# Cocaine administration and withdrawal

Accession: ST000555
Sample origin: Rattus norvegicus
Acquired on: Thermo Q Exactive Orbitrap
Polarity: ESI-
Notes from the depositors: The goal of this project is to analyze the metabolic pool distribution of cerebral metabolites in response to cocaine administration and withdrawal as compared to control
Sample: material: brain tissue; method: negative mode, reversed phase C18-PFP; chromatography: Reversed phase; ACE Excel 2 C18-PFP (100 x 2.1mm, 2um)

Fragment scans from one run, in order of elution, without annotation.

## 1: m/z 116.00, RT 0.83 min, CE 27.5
116.08   100

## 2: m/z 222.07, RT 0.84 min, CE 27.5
63.97   5
78.90   91
142.00   7
178.12   7
179.95   100
203.95   5

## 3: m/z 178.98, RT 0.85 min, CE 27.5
134.96   1
135.96   27
137.02   2
151.08   1
161.06   2
178.93   100

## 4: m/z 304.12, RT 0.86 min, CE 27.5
148.94   4
222.01   6
224.00   100
225.04   10
260.03   3

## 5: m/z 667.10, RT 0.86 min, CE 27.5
221.19   5
323.16   10
324.14   6
340.96   64
341.90   48
342.92   3
424.96   12
425.94   13
503.03   70
503.99   100
505.19   6
545.20   5
546.28   15
587.45   12
588.09   17
605.07   13
605.92   43

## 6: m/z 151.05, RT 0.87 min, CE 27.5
73.95   1
108.01   7
150.92   100

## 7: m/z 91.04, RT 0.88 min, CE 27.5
58.98   6
70.94   9
89.00   4
90.88   100

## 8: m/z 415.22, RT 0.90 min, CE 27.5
130.97   4
143.00   12
160.95   14
179.03   100
221.09   27
232.98   3
235.12   11
253.04   16
262.92   4
280.81   9
323.00   7
340.97   8

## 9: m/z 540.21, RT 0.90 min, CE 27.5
158.89   6
211.01   6
272.87   47
291.02   3
328.05   100
329.11   15
346.12   61
347.07   10
408.08   99
409.03   12
426.11   84
427.12   10
441.95   10
522.06   5

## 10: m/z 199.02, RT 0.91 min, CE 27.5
127.09   4
154.44   6
155.10   100
156.16   9
181.17   5
199.21   10

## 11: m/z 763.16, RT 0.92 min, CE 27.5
221.14   13
280.54   5
323.02   10
340.91   64
342.08   5
346.14   100
347.12   20
383.12   31
424.82   27
442.83   10
484.87   7
503.03   66
504.07   5
545.21   97
546.22   6
587.09   50
601.24   11
604.79   4
647.19   3
665.14   34
727.42   4
745.15   33
746.32   5

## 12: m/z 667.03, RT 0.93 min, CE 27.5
221.04   3
323.08   7
340.98   47
341.98   11
383.08   13
412.84   3
424.82   11
442.84   18
443.88   6
485.11   9
502.99   100
504.10   32
545.16   4
586.94   12
588.15   5
604.81   9
605.94   6

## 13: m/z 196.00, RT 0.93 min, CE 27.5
71.91   3
78.95   22
128.95   14
134.06   8
134.91   35
151.95   59
177.05   6
178.95   100

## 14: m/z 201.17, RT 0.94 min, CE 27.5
155.97   100

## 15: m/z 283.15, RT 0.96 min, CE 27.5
150.92   100
152.00   6

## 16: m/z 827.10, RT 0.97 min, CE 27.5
323.05   76
340.90   14
425.01   4
502.92   49
545.28   22
587.02   39
604.91   19
665.03   100
707.28   24
749.23   39
766.97   18
809.14   7

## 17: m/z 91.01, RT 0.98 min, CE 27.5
58.92   6
70.99   12
88.93   5
90.91   100

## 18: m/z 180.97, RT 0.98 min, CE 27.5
122.02   3
137.09   6
138.03   65
139.05   3
181.01   100

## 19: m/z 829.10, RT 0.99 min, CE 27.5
323.13   19
324.12   4
341.02   16
342.08   4
424.90   6
503.03   43
504.08   15
545.18   11
546.35   5
587.12   19
588.03   6
604.98   25
606.10   11
664.92   100
666.03   35
707.28   11
708.32   6
749.07   11
750.21   8
767.03   13
768.08   4

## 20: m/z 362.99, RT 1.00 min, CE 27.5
180.94   100

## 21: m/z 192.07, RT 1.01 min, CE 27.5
147.99   100

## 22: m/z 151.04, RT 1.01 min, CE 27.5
50.13   46
100.03   36
107.09   2
123.14   3
133.12   4
136.10   3
142.52   16
151.00   100

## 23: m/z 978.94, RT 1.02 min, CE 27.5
323.22   11
503.25   4
605.02   5
665.32   15
749.08   6
766.80   4
827.07   100
881.43   9

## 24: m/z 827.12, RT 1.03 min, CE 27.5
323.22   3
340.93   11
383.13   5
442.89   10
485.12   6
503.11   57
545.21   4
586.90   14
604.90   4
665.03   100
707.25   11
749.03   32
766.97   23

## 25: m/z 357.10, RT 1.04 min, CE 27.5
277.07   100
278.10   13

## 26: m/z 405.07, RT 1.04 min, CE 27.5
151.01   100
272.88   6
282.34   3
283.01   9

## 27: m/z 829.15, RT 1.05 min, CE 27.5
323.03   44
324.09   17
340.91   9
442.98   8
443.80   4
484.99   5
486.20   3
502.35   4
502.96   50
503.98   45
545.31   7
546.31   6
586.95   17
587.93   24
604.80   11
605.84   7
665.03   100
666.09   93
707.19   9
708.24   11
749.13   14
750.10   32
766.92   10
767.99   23

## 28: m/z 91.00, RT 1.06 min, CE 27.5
58.91   8
70.99   10
88.92   6
91.04   100

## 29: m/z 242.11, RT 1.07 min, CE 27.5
161.98   100
163.03   8

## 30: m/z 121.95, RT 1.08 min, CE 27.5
77.99   8
121.97   100

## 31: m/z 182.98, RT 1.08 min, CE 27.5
164.91   100

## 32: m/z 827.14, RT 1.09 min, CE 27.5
340.96   19
383.24   4
424.93   5
442.94   4
503.02   61
545.28   16
587.09   18
604.93   20
665.05   100
707.21   20
749.05   30
766.91   23

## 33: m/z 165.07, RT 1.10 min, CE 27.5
120.86   4
136.93   83
138.06   4
148.92   4
164.97   100

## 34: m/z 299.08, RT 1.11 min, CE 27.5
166.91   100
167.96   3

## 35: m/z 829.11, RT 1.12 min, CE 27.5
340.94   11
341.93   4
383.04   4
442.88   8
485.16   4
502.97   54
504.14   20
586.92   10
588.04   5
604.77   4
665.07   100
666.05   61
707.13   4
708.26   5
749.02   17
750.08   18
767.02   15
768.08   12

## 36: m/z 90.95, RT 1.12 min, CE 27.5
58.97   7
70.98   9
88.96   5
90.91   100

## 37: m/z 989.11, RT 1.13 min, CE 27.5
323.12   16
502.91   13
545.15   5
586.98   11
604.93   6
665.02   36
707.18   12
749.13   15
766.91   9
827.03   100
869.21   6
911.18   7
929.10   5

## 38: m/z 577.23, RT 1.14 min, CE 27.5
179.06   20
221.04   14
300.06   16
323.17   4
341.02   17
383.18   100
384.17   7
397.12   36
415.34   13
443.05   10

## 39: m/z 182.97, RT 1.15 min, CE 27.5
164.96   100

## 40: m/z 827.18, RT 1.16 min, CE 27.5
341.01   8
383.10   9
442.89   14
485.20   23
502.93   64
545.32   27
586.86   22
604.86   16
665.03   89
707.21   13
749.16   100
766.96   21
791.07   3
808.98   46
